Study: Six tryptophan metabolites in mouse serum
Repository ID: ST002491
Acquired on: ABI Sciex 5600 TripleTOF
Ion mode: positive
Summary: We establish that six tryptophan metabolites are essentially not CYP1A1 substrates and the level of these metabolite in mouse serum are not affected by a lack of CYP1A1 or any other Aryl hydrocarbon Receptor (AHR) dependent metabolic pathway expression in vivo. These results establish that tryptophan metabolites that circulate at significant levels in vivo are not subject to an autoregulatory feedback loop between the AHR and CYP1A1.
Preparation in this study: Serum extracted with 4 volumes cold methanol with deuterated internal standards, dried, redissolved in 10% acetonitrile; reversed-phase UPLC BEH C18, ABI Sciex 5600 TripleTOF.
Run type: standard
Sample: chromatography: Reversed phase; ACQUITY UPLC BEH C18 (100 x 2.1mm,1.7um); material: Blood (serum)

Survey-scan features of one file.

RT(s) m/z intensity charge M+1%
1069 772.5845 2.4e4 - -
1069 735.5708 1.4e4 - -
1069 794.6022 9.3e3 - -
1069 803.5401 6.1e3 - -
1069 797.5867 5.2e3 - -
1069 812.5989 4.7e3 - -
1069 757.1697 4.3e3 - -
1069 802.5922 4.1e3 1 45
1069 504.3416 3.3e3 - -
1069 789.0345 2.9e3 - -
1069 776.5763 2.7e3 - -
1069 801.0296 1.9e3 - -
1069 737.5769 1.6e3 - -
1072 732.5529 2.9e4 1 48
1072 819.5971 1.1e4 - -
1072 781.0525 8.0e3 - -
1072 782.0768 5.5e3 - -
1072 418.7416 2.9e3 - -
1072 812.5380 2.8e3 - -
1072 794.0381 2.1e3 - -
1072 98.9624 1.7e3 - -
1074 478.3287 1.6e4 - -
1074 850.5778 4.4e3 - -
1074 814.5404 3.7e3 - -
1074 798.5552 2.3e3 - -
1076 757.5552 7.5e3 - -
1076 774.5782 5.7e3 - -
1076 799.5366 5.4e3 2 69
1076 800.5787 5.1e3 1 59
1076 789.5429 4.1e3 - -
1076 797.5168 3.8e3 - -
1076 794.5719 3.5e3 - -
1076 844.5347 3.4e3 - -
1076 795.5634 2.6e3 - -
1079 802.5352 1.1e4 - -
1079 747.5700 3.9e3 1 77
1079 798.5236 3.5e3 - -
1079 880.4756 3.2e3 - -
1079 822.5459 3.1e3 - -
1079 750.5412 2.5e3 - -
1079 838.5171 2.2e3 - -
1079 842.5207 2.1e3 - -
1079 122.0958 2.0e3 - -
1081 790.5587 1.2e4 1 75
1081 797.5286 4.1e3 - -
1081 793.5514 3.8e3 - -
1081 798.6073 3.0e3 - -
1081 778.0743 2.4e3 - -
1081 419.2394 1.8e3 - -
1083 780.5518 2.3e5 1 58
1083 816.5738 4.6e3 - -
1083 778.5495 4.4e3 - -
1083 742.5459 4.3e3 - -
1083 771.5745 4.3e3 - -
1083 800.5352 3.8e3 - -
1083 792.0452 3.4e3 - -
1083 771.0492 2.8e3 - -
1083 758.1447 2.5e3 1 55
1083 856.5843 2.2e3 - -
1083 339.1606 2.2e3 - -
1083 811.0294 1.7e3 - -
1086 821.5817 5.2e3 - -
1086 763.5851 4.0e3 - -
1086 339.1665 3.0e3 - -
1086 900.4985 3.0e3 - -
1086 848.5461 2.9e3 - -
1086 823.5432 2.3e3 - -
1086 758.3950 2.1e3 - -
1086 338.1711 1.9e3 - -
1086 872.5627 1.5e3 - -
1086 769.6082 1.4e3 - -
1088 764.5223 1.2e4 1 53
1088 769.5580 9.2e3 - -
1088 788.5273 7.1e3 2 49
1088 826.5958 2.9e3 - -
1088 782.0592 2.9e3 - -
1088 823.5509 2.1e3 - -
1088 369.3512 2.0e3 - -
1088 776.5637 1.8e3 - -
1091 854.5593 4.1e3 - -
1091 812.5458 3.5e3 - -
1091 786.0275 2.9e3 - -
1091 811.5378 2.4e3 - -
1091 782.1113 2.3e3 - -
1091 892.5926 1.5e3 - -
1093 408.2497 5.3e3 - -
1093 706.4619 3.3e3 1 56
1093 822.5470 2.4e3 - -
1095 793.5829 3.7e3 - -
1095 856.5711 3.6e3 - -
1095 796.5267 3.6e3 - -
1095 899.4951 2.7e3 - -
1095 798.0263 2.6e3 2 108
1095 817.5886 2.5e3 - -
1095 480.3298 1.6e3 - -
1098 787.5303 7.4e3 1 44
1098 781.0595 5.6e3 - -
1098 793.5946 4.4e3 - -
1098 759.6522 4.1e3 - -
1098 776.5788 2.8e3 - -
1098 857.5853 1.6e3 - -
1098 389.2497 1.6e3 - -
1098 623.5000 1.5e3 - -
1100 756.1565 1.2e4 1 43
1100 794.5981 9.5e3 1 54
1100 337.1671 6.3e3 - -
1100 650.4376 4.3e3 - -
1100 754.5304 3.0e3 - -
1100 791.0608 2.7e3 - -
1100 758.4183 2.4e3 - -
1100 793.5635 2.2e3 - -
1102 758.5682 2.1e6 1 75
1102 790.5470 5.5e3 1 50
1102 794.0394 3.2e3 - -
1102 802.5920 3.1e3 - -
1102 768.5511 2.9e3 - -
1102 770.6057 2.8e3 - -
1102 839.5121 1.6e3 - -
1105 407.7482 8.1e3 - -
1105 408.7476 4.3e3 - -
1105 812.6053 3.3e3 - -
1105 742.5734 3.2e3 - -
1105 861.4985 2.4e3 - -
1105 849.5584 2.3e3 - -
1107 786.5293 8.9e3 - -
1107 789.5508 4.7e3 - -
1107 759.5000 4.4e3 - -
1107 757.6213 3.5e3 - -
1107 778.5417 3.2e3 2 91
1107 862.4951 2.3e3 - -
1107 747.5606 2.2e3 - -
1107 772.5360 2.0e3 - -
1107 854.5644 1.9e3 - -
1110 758.1818 3.0e3 - -
1110 457.3466 3.0e3 - -
1110 759.1274 2.9e3 - -
1110 799.0299 2.5e3 - -
1110 751.5412 2.3e3 - -
1110 822.6046 2.2e3 - -
1110 837.4979 1.9e3 - -
1110 717.5840 1.5e3 - -
1112 769.5933 3.2e3 - -
1112 413.3235 2.4e3 - -
1112 821.0265 2.4e3 - -
1112 662.4332 1.7e3 - -
1112 184.0733 1.6e3 - -
1112 453.3967 1.4e3 - -
1114 761.5796 6.1e4 - -
1114 796.5850 7.6e3 - -
1114 479.3317 5.3e3 1 29
1114 747.5721 3.9e3 - -
1114 821.5834 3.5e3 - -
1114 796.5305 2.6e3 - -
1114 800.0392 2.5e3 - -
1114 745.5870 2.2e3 - -
1114 409.2461 2.1e3 - -
1114 496.4222 2.0e3 1 50
1114 850.5574 1.7e3 - -
1114 369.3537 1.7e3 - -
1117 788.5253 3.8e3 - -
1117 860.4910 3.6e3 - -
1117 768.5975 1.9e3 - -
1119 794.6048 9.3e3 - -
1119 756.1467 8.9e3 1 65
1119 787.0300 7.4e3 - -
1121 760.5754 8.0e5 - -
1121 770.0546 8.9e3 1 26
1121 781.0493 7.5e3 1 68
1121 766.5260 3.3e3 - -
1121 826.5996 2.3e3 - -
1121 438.3809 1.6e3 - -
1121 403.7786 1.5e3 - -
1124 758.6506 7.9e3 - -
1124 778.5398 5.5e3 - -
1124 791.5649 3.7e3 - -
1124 420.7499 2.5e3 - -
1124 824.5609 2.1e3 - -
1126 762.5832 1.7e4 - -
1126 788.0330 5.7e3 - -
1126 757.5621 5.5e3 - -
1126 831.5675 5.1e3 - -
1126 747.5786 4.3e3 - -
1126 479.3350 3.9e3 - -
1126 828.5543 3.6e3 - -
1126 797.5918 3.5e3 - -
1129 794.5687 5.8e3 - -
1129 406.7527 2.9e3 2 78
1129 771.6134 2.8e3 - -
1129 763.5964 2.6e3 - -
1129 800.0232 2.3e3 - -
1131 410.7649 3.8e3 - -
1131 795.0648 2.1e3 2 130
1131 840.5724 1.9e3 - -
1131 423.7687 1.6e3 - -
1133 769.5590 1.1e4 1 52
1133 653.4213 2.8e3 - -
1133 804.0494 2.3e3 - -
1133 452.3921 2.3e3 - -
1133 790.0310 1.9e3 - -
1133 811.5468 1.5e3 - -
1136 781.0572 7.5e3 - -
1136 777.5398 7.3e3 2 124
1136 790.0443 4.3e3 1 52
1136 766.5420 3.4e3 - -
1136 409.2513 1.7e3 - -
1136 419.7471 1.6e3 - -
1138 782.5673 2.1e5 1 51
1138 390.7733 7.8e3 - -
1138 746.5689 7.6e3 - -
1138 800.5775 4.9e3 1 77
1138 840.5066 4.7e3 - -
1138 771.0622 4.1e3 - -
1138 391.7741 4.0e3 1 40
1138 842.5243 3.0e3 - -
1138 774.5956 2.6e3 - -
1138 785.5206 2.5e3 - -
1138 776.5673 2.0e3 - -
1138 812.5309 1.7e3 - -
1138 796.5172 1.6e3 - -
1140 834.5961 1.5e4 1 67
1140 774.5663 6.7e3 - -
1140 410.7602 4.7e3 - -
1140 744.5656 4.6e3 - -
1140 799.5306 3.3e3 - -
1140 754.5281 2.8e3 - -
1140 803.6024 2.8e3 - -
1140 650.4295 2.8e3 - -
1140 820.5150 2.3e3 - -
1140 822.5405 2.2e3 - -
1140 184.0718 1.6e3 - -
1143 398.7617 2.1e4 2 47
1143 804.5511 1.7e4 1 48
1143 789.5430 6.2e3 - -
1143 744.5498 3.8e3 1 58
1143 750.5480 3.5e3 - -
1143 779.0579 3.2e3 2 82
1143 838.5147 2.6e3 - -
1145 391.2743 5.2e3 - -
1145 771.5643 3.8e3 - -
1145 758.6917 3.1e3 - -
1145 812.0380 3.1e3 - -
1145 780.0522 2.6e3 - -
1145 748.5199 2.6e3 - -
1145 839.5158 2.5e3 - -
1145 809.6474 1.7e3 - -
1145 402.7736 1.6e3 - -
1148 790.5538 7.3e3 1 61
1148 406.7467 4.1e3 - -
1148 748.5316 4.0e3 1 28
1148 792.5686 3.7e3 - -
1148 848.5474 3.1e3 - -
1148 812.5987 2.5e3 - -
1150 757.5548 5.2e3 - -
1150 792.5809 4.6e3 - -
1150 411.7664 3.8e3 - -
1150 793.0545 3.6e3 2 68
1150 339.1646 3.0e3 - -
1150 403.7794 2.6e3 - -
1150 411.2633 2.0e3 - -
1150 747.5576 1.8e3 - -
1150 815.5396 1.5e3 - -
1150 859.5051 1.5e3 - -
1152 479.3287 3.2e3 - -
1152 412.2735 2.7e3 - -
1152 400.7622 2.4e3 - -
1152 406.2496 2.0e3 - -
1152 788.0357 1.9e3 2 64
1155 880.4722 3.5e3 1 76
1155 792.5435 1.9e3 - -
1155 407.2496 1.8e3 - -
1159 369.3513 1.6e3 - -
1171 241.8840 7.5e3 1 23
1171 131.9297 4.1e3 1 7
1176 68.9936 4.6e3 - -
1178 122.9639 1.5e4 1 9
1178 82.9968 5.5e3 - -
1178 81.9374 3.4e3 - -
1181 246.8622 3.5e3 1 12
1181 109.9435 1.5e3 - -
1183 287.8891 2.4e3 1 18
